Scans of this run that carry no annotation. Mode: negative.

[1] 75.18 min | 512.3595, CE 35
201.8118 <6>
244.8464 <7>
260.0036 <4>
303.1561 <6>
308.0270 <10>
323.2058 <100>
338.4213 <7>
346.1600 <7>
416.3193 <9>
424.3969 <7>
425.4073 <10>
451.5131 <5>
452.3153 <17>
458.5542 <10>
465.1231 <10>
466.5264 <11>
469.1957 <7>
474.2177 <24>
476.1281 <18>
476.9445 <7>
494.3146 <26>
497.8538 <9>

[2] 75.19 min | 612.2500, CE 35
206.0768 <3>
253.1625 <3>
264.9865 <4>
327.1930 <60>
328.1891 <15>
331.2170 <3>
359.1984 <100>
360.2136 <28>
371.1806 <95>
372.3295 <12>
403.3650 <3>
404.2639 <6>
505.4880 <5>
537.1306 <3>
550.4482 <10>
566.3110 <5>
567.5062 <5>
573.8879 <6>
575.1053 <5>
576.2573 <7>
580.4963 <5>
594.4011 <11>

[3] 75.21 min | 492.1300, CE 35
454.1906 <46>
455.2239 <27>
456.2165 <100>
457.1348 <3>
473.3894 <1>
476.3398 <1>
477.1867 <1>

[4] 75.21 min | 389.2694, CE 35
157.1290 <6>
159.1815 <9>
179.1356 <8>
201.1707 <9>
229.0818 <5>
233.0762 <7>
247.1223 <17>
261.2887 <18>
275.2260 <24>
289.2208 <26>
327.2821 <49>
328.3563 <13>
331.0113 <5>
345.3598 <21>
346.9354 <7>
353.2634 <21>
354.0770 <5>
370.4057 <10>
371.3815 <100>
372.4211 <8>
373.3826 <8>
374.2359 <28>

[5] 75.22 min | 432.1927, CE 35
134.0647 <5>
180.0686 <2>
238.1984 <2>
239.2538 <3>
241.2031 <44>
253.2379 <28>
285.1835 <66>
341.7176 <1>
360.3448 <1>
370.2718 <1>
373.2629 <2>
374.3372 <2>
388.2509 <100>
389.3373 <2>
396.2758 <10>
397.2510 <1>
404.3401 <2>
413.3753 <5>
414.3007 <8>
416.4015 <2>
417.3278 <2>
418.2746 <4>

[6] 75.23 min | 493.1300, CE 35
241.1508 <2>
387.3214 <3>
426.0385 <1>
447.2562 <2>
447.9006 <1>
449.4533 <2>
454.2075 <33>
455.1894 <43>
456.2705 <77>
457.2263 <100>
458.0674 <5>
461.1386 <2>
465.1552 <2>
475.3332 <4>
476.1565 <2>
477.3062 <1>
478.3133 <5>

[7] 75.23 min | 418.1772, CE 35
225.2091 <1>
329.3390 <1>
346.7895 <1>
356.3677 <2>
359.2158 <3>
372.1083 <2>
374.2181 <100>
382.0972 <3>
390.1610 <1>
400.2902 <4>
401.0865 <1>
402.2773 <2>
403.2049 <2>
404.3208 <2>

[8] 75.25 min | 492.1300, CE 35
445.5019 <1>
454.2268 <43>
455.2650 <29>
456.2366 <100>
457.4463 <2>
474.0054 <1>
476.3249 <2>
477.2427 <1>

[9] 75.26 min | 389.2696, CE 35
159.1311 <6>
219.0687 <19>
235.9992 <7>
261.3272 <14>
273.1789 <12>
287.1446 <25>
289.3220 <22>
303.1499 <6>
311.2260 <12>
315.2739 <9>
318.8810 <8>
329.3323 <22>
332.0298 <6>
343.2944 <19>
344.2295 <8>
345.1489 <14>
353.1862 <19>
357.2043 <9>
371.3261 <100>
372.2615 <6>
374.2608 <40>
374.8890 <9>

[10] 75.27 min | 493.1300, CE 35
360.2789 <1>
371.3763 <2>
430.9101 <1>
449.8401 <3>
454.1989 <28>
455.2135 <46>
456.2636 <82>
457.2201 <100>
458.2284 <5>
463.3448 <2>
475.1075 <3>
477.3714 <3>
479.3358 <1>

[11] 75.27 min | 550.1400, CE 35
201.8761 <10>
219.8174 <78>
280.0456 <5>
368.9609 <5>
454.2440 <100>
460.3441 <10>
476.0558 <5>
478.2078 <6>
490.5873 <16>
503.4280 <13>
504.2210 <8>
505.7488 <7>
506.4538 <19>
508.3105 <6>
512.0312 <12>
513.5468 <19>
514.2690 <76>
531.0810 <5>
531.9091 <8>
532.6932 <6>
533.7414 <9>
534.4938 <21>

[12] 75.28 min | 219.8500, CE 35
121.1383 <15>
147.0608 <12>
147.9895 <21>
171.9505 <12>
173.0099 <47>
175.1759 <34>
175.9672 <35>
177.0638 <28>
178.9447 <8>
182.7937 <77>
188.1795 <8>
202.8273 <100>
204.8637 <27>
214.9839 <11>

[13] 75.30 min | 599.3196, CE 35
223.0732 <5>
241.0207 <66>
296.9050 <1>
315.1866 <60>
333.2062 <2>
346.2704 <2>
407.3617 <1>
419.2383 <100>
437.4176 <3>
471.2982 <2>
482.5651 <2>
490.2482 <2>
521.9933 <3>
526.5861 <3>
538.4320 <3>
552.9261 <4>
554.6426 <6>
555.4591 <17>
557.3682 <2>
563.1746 <9>
566.5446 <3>
581.3184 <7>

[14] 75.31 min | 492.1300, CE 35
445.3119 <1>
448.1347 <1>
454.1890 <46>
455.3165 <31>
456.3116 <100>
457.3104 <3>
473.8511 <1>
476.2566 <3>

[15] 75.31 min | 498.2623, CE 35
170.0138 <1>
177.1256 <1>
196.0463 <3>
214.0600 <3>
223.2105 <1>
257.2750 <29>
283.1205 <1>
297.0999 <1>
301.3109 <100>
316.1409 <1>
438.4525 <3>
452.2218 <5>
454.2086 <2>
460.1440 <10>
462.2719 <29>
463.2597 <4>
470.1702 <6>
480.8464 <2>
482.9974 <2>
484.1297 <2>

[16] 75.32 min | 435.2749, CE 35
314.0153 <1>
350.8737 <1>
389.3924 <100>
391.0560 <2>
398.0116 <3>
399.2273 <5>
400.2130 <5>
402.1593 <1>
417.2235 <9>
420.2413 <4>

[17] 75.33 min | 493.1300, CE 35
327.9624 <1>
346.3404 <2>
358.6648 <2>
402.4660 <1>
405.1637 <2>
427.1505 <2>
433.2975 <2>
446.3920 <1>
447.1737 <2>
448.2758 <3>
449.3092 <3>
454.1962 <23>
455.1978 <51>
456.2721 <70>
457.3049 <100>
458.2363 <7>
462.2244 <1>
475.3078 <5>
476.1801 <2>
477.1903 <3>
478.1936 <5>
479.1961 <3>

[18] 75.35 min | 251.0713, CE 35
109.0405 <8>
149.1980 <5>
157.0727 <7>
161.0418 <8>
169.2163 <9>
189.1502 <17>
193.0204 <12>
193.9755 <12>
195.1374 <21>
196.0288 <11>
205.0604 <7>
206.9675 <100>
208.1234 <29>
209.1878 <42>
214.9674 <54>
219.0605 <5>
221.1049 <5>
221.7956 <20>
223.0867 <100>
224.1610 <5>
233.2538 <10>
245.1317 <4>

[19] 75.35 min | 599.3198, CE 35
223.0690 <4>
241.0731 <30>
259.1044 <2>
268.1565 <2>
283.2820 <100>
315.1041 <35>
333.2897 <2>
419.2998 <27>
458.1660 <2>
482.3511 <2>
484.9574 <2>
491.3757 <1>
492.2545 <2>
510.0856 <2>
531.4377 <1>
536.5170 <2>
553.5611 <2>
554.4127 <7>
555.4678 <2>
556.6534 <1>
562.3068 <1>
581.2051 <5>

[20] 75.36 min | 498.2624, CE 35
196.0471 <2>
213.9893 <3>
257.2189 <39>
283.2308 <2>
301.2179 <100>
379.4101 <1>
460.3066 <1>
462.2940 <13>
470.1967 <1>
479.9005 <3>
481.3214 <2>
484.3930 <2>

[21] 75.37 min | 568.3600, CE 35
177.1598 <1>
232.1454 <2>
340.2383 <2>
484.4011 <2>
485.8511 <1>
493.4985 <1>
496.2151 <1>
506.7499 <3>
508.4424 <100>
513.7885 <1>
521.8147 <2>
523.1869 <1>
524.3389 <2>
532.1416 <19>
533.2587 <2>
540.4528 <2>
549.5192 <2>
550.3093 <4>
551.3874 <4>
553.0118 <3>

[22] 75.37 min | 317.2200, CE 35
299.3319 <100>
301.1977 <1>

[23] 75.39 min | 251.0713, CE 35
80.8895 <3>
139.1757 <9>
159.9435 <3>
160.8777 <25>
169.2085 <7>
170.7938 <6>
179.0093 <3>
180.1417 <13>
193.0815 <16>
195.1300 <10>
205.1192 <9>
207.0620 <72>
208.1253 <35>
209.1460 <41>
210.0937 <6>
214.7646 <56>
222.1022 <32>
223.0507 <100>
224.1363 <7>
232.2123 <6>
233.2174 <30>
235.1917 <10>

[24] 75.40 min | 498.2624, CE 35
196.0398 <5>
203.1819 <5>
214.0971 <3>
257.3212 <37>
283.2963 <1>
301.3361 <100>
460.1018 <1>
462.2702 <8>

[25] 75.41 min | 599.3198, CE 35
239.1075 <2>
241.1348 <28>
283.3473 <100>
315.1607 <27>
419.2954 <32>
420.4524 <2>
437.5056 <3>
458.4139 <2>
498.3046 <2>
503.3021 <2>
509.3486 <1>
511.4366 <2>
526.5037 <2>
541.2051 <2>
553.2083 <3>
554.5042 <8>
555.1868 <3>
560.7175 <2>
563.0233 <2>
581.4390 <3>

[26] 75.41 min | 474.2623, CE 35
196.1253 <3>
213.9245 <1>
277.2600 <100>
456.1960 <2>
457.4457 <1>
460.3270 <2>

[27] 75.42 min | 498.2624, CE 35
196.1028 <3>
203.2160 <7>
214.1513 <2>
257.2673 <34>
301.2293 <100>
302.3260 <69>
318.2401 <3>
402.4579 <2>
431.6589 <2>
441.1311 <2>
461.0905 <1>
462.2210 <2>
463.3510 <9>
464.0307 <3>
481.2960 <4>
482.1861 <3>
484.3320 <4>
485.1972 <2>

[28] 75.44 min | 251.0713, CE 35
137.9356 <12>
145.9603 <4>
149.1175 <5>
169.1005 <5>
173.9404 <6>
177.1533 <11>
179.0869 <6>
179.8090 <4>
181.2117 <9>
193.9303 <10>
195.1814 <24>
205.1297 <3>
207.2633 <70>
208.1139 <52>
209.0669 <20>
214.8404 <50>
221.9288 <100>
223.1922 <99>
224.1594 <7>
232.9595 <24>
234.1459 <15>

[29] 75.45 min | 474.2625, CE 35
196.0555 <1>
213.9991 <2>
277.2667 <100>
413.3444 <1>
430.0153 <1>
436.2848 <1>
438.1479 <2>
456.0884 <2>

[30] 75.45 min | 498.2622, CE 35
196.0384 <5>
214.0828 <5>
257.2506 <33>
301.2980 <100>
302.2597 <49>
463.3752 <2>
464.1180 <1>
471.2974 <1>
480.9167 <4>
484.1395 <2>

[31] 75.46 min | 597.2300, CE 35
326.1992 <1>
385.1191 <2>
387.1773 <2>
400.3585 <1>
463.3513 <2>
481.4306 <4>
491.4609 <3>
498.1583 <2>
509.3294 <13>
524.1796 <1>
525.4069 <17>
536.4849 <4>
539.2894 <1>
551.2137 <1>
553.2906 <100>
560.1712 <1>
561.7687 <2>
569.2573 <5>
578.7263 <5>
579.8166 <6>
582.1263 <2>
583.3047 <1>

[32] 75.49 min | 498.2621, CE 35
152.9414 <1>
196.0006 <5>
203.2369 <4>
204.1211 <1>
214.1115 <4>
257.2831 <31>
258.3226 <20>
301.2590 <100>
302.2654 <52>
463.4025 <3>
471.1683 <1>
481.2785 <1>
484.1647 <1>

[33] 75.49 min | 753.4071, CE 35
346.8221 <1>
479.0798 <3>
499.5577 <4>
528.2798 <1>
605.5338 <3>
613.8051 <1>
663.5374 <1>
700.5762 <3>
707.4299 <100>
709.0553 <2>
713.5063 <2>
717.1591 <5>
734.9619 <1>
735.6757 <6>
739.0682 <1>

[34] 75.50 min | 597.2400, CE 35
312.3517 <3>
418.5125 <1>
481.5266 <6>
491.3984 <3>
499.2948 <2>
509.4209 <15>
510.0750 <1>
525.3011 <25>
534.7858 <1>
535.6179 <3>
536.6458 <2>
537.3973 <1>
551.2136 <3>
553.2670 <100>
553.9234 <1>
561.1525 <2>
563.3434 <1>
569.2960 <2>
579.4197 <11>

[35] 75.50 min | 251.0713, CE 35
149.8497 <12>
151.1389 <9>
160.9918 <6>
162.9250 <27>
180.1309 <13>
182.9147 <12>
195.0711 <3>
207.1085 <87>
208.0762 <100>
209.1540 <52>
214.7739 <22>
215.9539 <49>
216.9123 <54>
222.0565 <6>
223.1362 <86>
223.9845 <39>
233.1429 <32>
234.2645 <8>
237.2013 <18>

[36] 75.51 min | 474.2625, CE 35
196.0068 <4>
197.1005 <2>
233.1692 <2>
277.2695 <100>
278.2363 <68>
295.2757 <1>
367.0119 <1>
429.3023 <3>
431.3458 <1>
439.3136 <1>
440.3085 <1>
445.1326 <2>
445.7973 <1>
457.1457 <3>
458.3357 <1>
460.2827 <5>

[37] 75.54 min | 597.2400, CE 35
252.9878 <1>
312.3256 <1>
400.1218 <2>
446.3550 <2>
481.4611 <5>
491.1707 <2>
509.4235 <14>
525.3673 <14>
535.6160 <2>
537.4039 <1>
551.1011 <3>
553.3488 <100>
569.4745 <4>
579.3433 <1>
582.4004 <1>

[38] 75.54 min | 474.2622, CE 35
174.0898 <2>
196.0749 <2>
196.9996 <2>
241.1216 <1>
257.0128 <2>
277.2069 <68>
278.2569 <100>
347.7711 <3>
403.3250 <2>
407.2558 <1>
429.2783 <1>
431.2808 <2>
432.2581 <2>
437.0925 <2>
439.2122 <4>
440.1603 <4>
443.2154 <1>
445.3582 <2>
457.2019 <5>
460.1683 <3>
461.2895 <5>

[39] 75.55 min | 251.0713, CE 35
109.9243 <8>
138.8902 <14>
148.8454 <23>
150.1156 <8>
153.9473 <14>
167.0543 <5>
180.8613 <13>
183.1797 <11>
184.1699 <4>
194.0572 <16>
196.2324 <14>
207.2399 <72>
208.2407 <38>
208.9458 <73>
214.9071 <43>
215.9481 <24>
216.8879 <100>
223.0786 <23>
224.0609 <55>
234.2019 <26>
235.0450 <25>
236.1161 <7>

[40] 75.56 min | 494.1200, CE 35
303.2414 <1>
325.2914 <1>
380.1953 <1>
398.1233 <1>
448.3806 <1>
450.4718 <5>
456.1686 <100>
457.1967 <28>
458.2459 <56>
475.3774 <1>
476.1140 <4>
477.0305 <3>
478.4672 <2>

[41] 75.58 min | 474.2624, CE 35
196.0880 <2>
214.1796 <3>
215.0928 <2>
277.2561 <90>
278.2589 <100>
402.9069 <1>
429.0909 <2>
431.4402 <2>
432.3488 <2>
437.1817 <3>
439.4239 <2>
440.2560 <3>
457.0519 <6>
460.2256 <1>

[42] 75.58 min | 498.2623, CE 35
203.1518 <2>
205.2638 <2>
214.0894 <4>
301.2957 <10>
302.3142 <22>
303.2925 <100>
426.2827 <2>
432.1215 <1>
438.4170 <1>
454.2397 <2>
462.1617 <3>
464.1844 <6>
482.1603 <1>
483.2128 <1>
486.2012 <2>

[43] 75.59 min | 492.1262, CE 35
202.7936 <2>
327.3297 <1>
395.3277 <1>
401.1481 <1>
409.4953 <1>
426.0284 <2>
452.3993 <2>
455.2328 <12>
456.2449 <100>
457.2989 <27>
458.2794 <82>
461.4334 <2>
463.1464 <1>
466.9455 <3>
475.6693 <5>
477.3487 <2>
478.1984 <2>
479.0940 <3>
480.1932 <3>
484.8943 <1>

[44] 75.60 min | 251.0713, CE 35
112.9986 <8>
126.9800 <5>
147.9271 <4>
162.8074 <33>
183.0564 <7>
183.7773 <15>
190.1626 <11>
195.1204 <9>
207.1975 <18>
208.2061 <16>
209.0412 <100>
210.0478 <8>
214.7796 <6>
215.8332 <21>
216.9431 <27>
219.2756 <5>
221.8345 <6>
224.0860 <19>
234.1039 <11>
237.1463 <6>
242.1884 <5>
248.9696 <14>

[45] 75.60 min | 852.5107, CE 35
556.4296 <2>
669.5571 <3>
701.6076 <12>
713.4288 <2>
721.5392 <1>
781.4120 <11>
791.2394 <2>
792.6946 <36>
793.6135 <100>
795.0715 <1>
834.6701 <1>
837.4464 <4>

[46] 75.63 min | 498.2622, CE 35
214.1135 <3>
257.3141 <2>
258.2747 <4>
259.2782 <8>
301.2982 <7>
303.3621 <100>
454.1226 <2>
462.3861 <3>
464.1546 <5>
482.1882 <2>

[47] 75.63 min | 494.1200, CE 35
259.9173 <2>
325.4007 <1>
391.3754 <1>
417.7231 <1>
440.0121 <1>
447.9817 <4>
455.3081 <5>
456.2414 <100>
457.2808 <24>
458.2260 <62>
459.4667 <1>
471.9185 <3>
476.2254 <5>
478.2997 <5>
479.1300 <2>

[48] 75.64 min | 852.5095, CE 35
423.4606 <2>
596.6731 <2>
598.1385 <1>
701.4762 <8>
713.2172 <4>
713.8857 <4>
766.4198 <5>
771.6284 <2>
781.3605 <2>
788.5001 <2>
792.8006 <42>
793.5031 <100>
806.2238 <2>
808.2297 <1>
833.2877 <1>
834.1907 <2>
835.4172 <2>

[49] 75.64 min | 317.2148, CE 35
299.2489 <100>
301.3375 <2>

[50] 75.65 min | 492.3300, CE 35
303.2364 <3>
454.2637 <41>
456.2889 <100>
457.3060 <13>
478.3251 <1>

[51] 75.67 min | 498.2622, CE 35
214.0406 <3>
301.2544 <6>
302.3387 <13>
303.3520 <100>
454.3315 <3>
462.2706 <2>
464.0194 <5>
482.4392 <1>
486.2722 <1>

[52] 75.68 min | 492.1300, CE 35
445.0969 <1>
454.2302 <54>
455.2586 <17>
456.2195 <100>
457.3158 <2>

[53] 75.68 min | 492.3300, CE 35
303.3398 <3>
454.1997 <42>
456.1681 <100>
457.2307 <13>
474.1969 <2>

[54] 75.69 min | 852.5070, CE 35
288.2365 <1>
295.1718 <1>
525.5151 <1>
574.3054 <1>
669.5441 <5>
701.5704 <7>
713.5246 <4>
719.4199 <3>
721.3162 <1>
733.0726 <2>
781.6296 <7>
792.6849 <34>
793.4866 <100>
794.1035 <2>
796.7770 <1>
806.4000 <3>
814.2023 <2>
824.4512 <4>
834.4117 <2>
835.1606 <4>

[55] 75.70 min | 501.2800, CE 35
205.2213 <1>
214.0040 <2>
260.2849 <10>
301.3486 <1>
303.2527 <100>
304.2431 <75>
429.5125 <3>
449.1927 <2>
455.3874 <1>
465.4110 <2>
466.2953 <5>
473.5163 <1>
483.3150 <3>
486.1615 <4>

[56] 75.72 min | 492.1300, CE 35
447.8201 <1>
454.2066 <54>
455.4546 <30>
456.2361 <100>
457.3043 <2>

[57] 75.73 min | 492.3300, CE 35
303.3343 <2>
448.4875 <2>
454.2424 <41>
456.1490 <100>
457.2644 <13>
477.1084 <2>

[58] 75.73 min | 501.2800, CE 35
214.0715 <2>
259.2595 <7>
301.1018 <1>
303.2504 <100>
304.2999 <74>
414.3438 <1>
455.2641 <2>
463.8253 <1>
465.1715 <1>
466.1419 <3>
483.3975 <3>
486.3275 <2>

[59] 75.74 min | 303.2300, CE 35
172.8773 <1>
176.9769 <2>
240.9189 <1>
243.1060 <2>
257.0619 <1>
259.2691 <100>
267.0993 <2>
268.1041 <2>
271.2162 <2>
285.2444 <60>
285.9912 <1>
288.3098 <2>

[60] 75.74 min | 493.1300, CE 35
202.8887 <3>
303.3462 <2>
309.0633 <2>
401.1950 <2>
403.4153 <3>
407.1203 <1>
409.5013 <2>
446.9908 <3>
448.3910 <3>
449.3782 <2>
450.3828 <1>
454.1793 <28>
455.2281 <54>
456.2170 <90>
457.2328 <100>
458.1103 <8>
460.3814 <2>
474.9418 <3>
475.5772 <2>
476.5717 <2>
477.3262 <3>
478.3159 <3>

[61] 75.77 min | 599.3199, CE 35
223.1234 <3>
241.0909 <61>
259.0327 <3>
288.0284 <4>
315.1270 <91>
333.0777 <11>
419.3651 <100>
424.0140 <3>
437.1165 <3>
458.2670 <10>
462.6695 <3>
523.2791 <4>
530.9882 <4>
552.9128 <9>
554.4564 <24>
555.3856 <9>
561.0631 <5>
563.0207 <16>
572.2618 <5>
580.3557 <10>
581.3340 <10>
589.7805 <3>

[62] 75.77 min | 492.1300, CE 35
303.3659 <1>
342.2843 <1>
445.5165 <2>
454.2360 <57>
455.5102 <29>
456.2375 <100>
457.2417 <1>
473.2121 <1>
476.4943 <1>
477.2390 <2>

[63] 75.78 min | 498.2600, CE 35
196.1473 <2>
203.1643 <3>
214.1160 <5>
257.2753 <44>
301.2788 <100>
371.1558 <1>
418.0706 <1>
426.4194 <1>
437.4063 <2>
445.2485 <2>
452.2785 <2>
460.2828 <2>
462.2913 <13>
479.4313 <1>
480.1919 <3>
483.1141 <4>
484.5190 <3>

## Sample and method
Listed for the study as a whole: food metagenome, blank sample
Instrument: LTQ-FT (Thermo Fisher Scientific)
Sample: food: Pork sausage Vienna; organism: food metagenome
Dataset: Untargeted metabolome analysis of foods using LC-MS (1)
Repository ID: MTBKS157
